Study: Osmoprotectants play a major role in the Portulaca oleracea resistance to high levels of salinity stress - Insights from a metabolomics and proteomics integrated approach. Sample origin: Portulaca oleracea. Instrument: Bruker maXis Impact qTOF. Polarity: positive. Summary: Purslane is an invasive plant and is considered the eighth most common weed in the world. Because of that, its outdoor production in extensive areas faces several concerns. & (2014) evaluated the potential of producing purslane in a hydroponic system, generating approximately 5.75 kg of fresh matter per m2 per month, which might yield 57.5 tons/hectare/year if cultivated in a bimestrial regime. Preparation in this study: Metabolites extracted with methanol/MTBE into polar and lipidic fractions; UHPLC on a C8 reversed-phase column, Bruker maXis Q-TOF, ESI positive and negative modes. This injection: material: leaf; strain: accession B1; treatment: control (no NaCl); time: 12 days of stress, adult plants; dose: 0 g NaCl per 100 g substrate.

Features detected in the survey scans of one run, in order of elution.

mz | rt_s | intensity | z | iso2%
722.521 | 966 | 1.2e3 | - | -
855.625 | 966 | 1.0e3 | - | -
885.680 | 967 | 1.3e3 | - | -
367.116 | 967 | 1.1e3 | - | -
623.036 | 967 | 1.1e3 | - | -
1071.279 | 967 | 8.9e2 | - | -
864.774 | 967 | 8.0e2 | - | -
901.656 | 968 | 1.0e3 | - | -
739.544 | 968 | 9.9e2 | - | -
983.714 | 968 | 8.6e2 | 2 | -
441.302 | 968 | 7.9e2 | - | -
729.601 | 969 | 1.3e3 | - | -
297.245 | 969 | 1.2e3 | - | -
813.700 | 969 | 8.6e2 | - | -
855.630 | 970 | 9.5e2 | - | -
368.429 | 970 | 8.0e2 | - | -
816.933 | 970 | 1.1e3 | - | -
810.087 | 970 | 1.1e3 | - | -
697.680 | 970 | 1.1e3 | - | -
780.564 | 970 | 1.0e3 | - | -
681.499 | 970 | 1.0e3 | - | -
479.244 | 970 | 8.9e2 | - | -
406.334 | 970 | 8.3e2 | - | -
682.657 | 971 | 1.6e3 | - | -
306.899 | 971 | 1.1e3 | - | -
563.581 | 971 | 1.1e3 | - | -
505.858 | 971 | 9.7e2 | - | -
871.771 | 971 | 8.5e2 | - | -
868.131 | 971 | 8.3e2 | - | -
797.587 | 973 | 1.1e3 | - | -
683.661 | 973 | 9.1e2 | - | -
739.211 | 973 | 8.7e2 | - | -
688.615 | 973 | 8.6e2 | - | -
839.109 | 973 | 8.4e2 | - | -
672.635 | 974 | 1.1e3 | - | -
739.880 | 974 | 9.4e2 | - | -
846.813 | 974 | 1.3e3 | - | -
290.185 | 974 | 9.6e2 | - | -
709.674 | 974 | 7.9e2 | - | -
414.435 | 975 | 1.3e3 | - | -
708.673 | 975 | 1.0e3 | - | -
713.631 | 975 | 9.7e2 | - | -
829.677 | 975 | 8.7e2 | - | -
809.586 | 975 | 9.9e2 | - | -
696.672 | 976 | 1.2e3 | - | -
897.150 | 976 | 1.1e3 | - | -
778.241 | 976 | 8.3e2 | - | -
681.166 | 976 | 8.2e2 | - | -
1026.843 | 977 | 1.3e3 | - | -
920.868 | 977 | 8.6e2 | - | -
438.383 | 977 | 8.2e2 | - | -
482.408 | 977 | 8.6e2 | - | -
838.607 | 978 | 1.0e3 | - | -
717.601 | 979 | 1.8e3 | - | -
531.858 | 980 | 1.2e3 | - | -
513.847 | 980 | 9.5e2 | - | -
482.408 | 980 | 8.6e2 | - | -
388.257 | 980 | 7.8e2 | - | -
809.586 | 980 | 7.8e2 | - | -
1041.814 | 980 | 1.2e3 | - | -
743.616 | 980 | 1.0e3 | - | -
430.247 | 980 | 8.5e2 | - | -
471.800 | 981 | 1.7e3 | - | -
778.239 | 981 | 1.0e3 | - | -
896.776 | 981 | 8.9e2 | - | -
406.334 | 981 | 8.3e2 | - | -
681.499 | 981 | 1.1e3 | - | -
378.903 | 981 | 1.1e3 | - | -
1521.986 | 981 | 9.0e2 | - | -
856.694 | 981 | 8.6e2 | - | -
910.793 | 981 | 7.9e2 | - | -
299.262 | 981 | 7.8e2 | - | -
700.515 | 982 | 8.1e2 | - | -
664.470 | 982 | 8.0e2 | - | -
308.196 | 982 | 1.1e3 | - | -
701.184 | 982 | 8.9e2 | - | -
701.627 | 983 | 1.2e3 | - | -
801.700 | 983 | 1.0e3 | - | -
509.853 | 983 | 8.3e2 | - | -
855.690 | 983 | 1.2e3 | - | -
715.587 | 984 | 9.7e2 | - | -
758.558 | 984 | 8.7e2 | - | -
470.336 | 984 | 8.1e2 | - | -
867.691 | 984 | 8.0e2 | - | -
722.688 | 984 | 1.7e3 | 1 | -
860.778 | 984 | 1.6e3 | - | -
704.588 | 984 | 1.5e3 | - | -
719.862 | 984 | 9.5e2 | - | -
983.712 | 984 | 9.5e2 | - | -
836.282 | 985 | 8.1e2 | - | -
720.196 | 986 | 9.2e2 | - | -
468.394 | 986 | 8.2e2 | - | -
304.899 | 986 | 1.2e3 | - | -
718.604 | 987 | 9.8e2 | - | -
356.913 | 987 | 1.2e3 | - | -
839.107 | 987 | 7.8e2 | - | -
687.611 | 988 | 1.5e3 | - | -
397.386 | 988 | 1.2e3 | - | -
1042.819 | 988 | 1.1e3 | - | -
739.544 | 988 | 1.0e3 | - | -
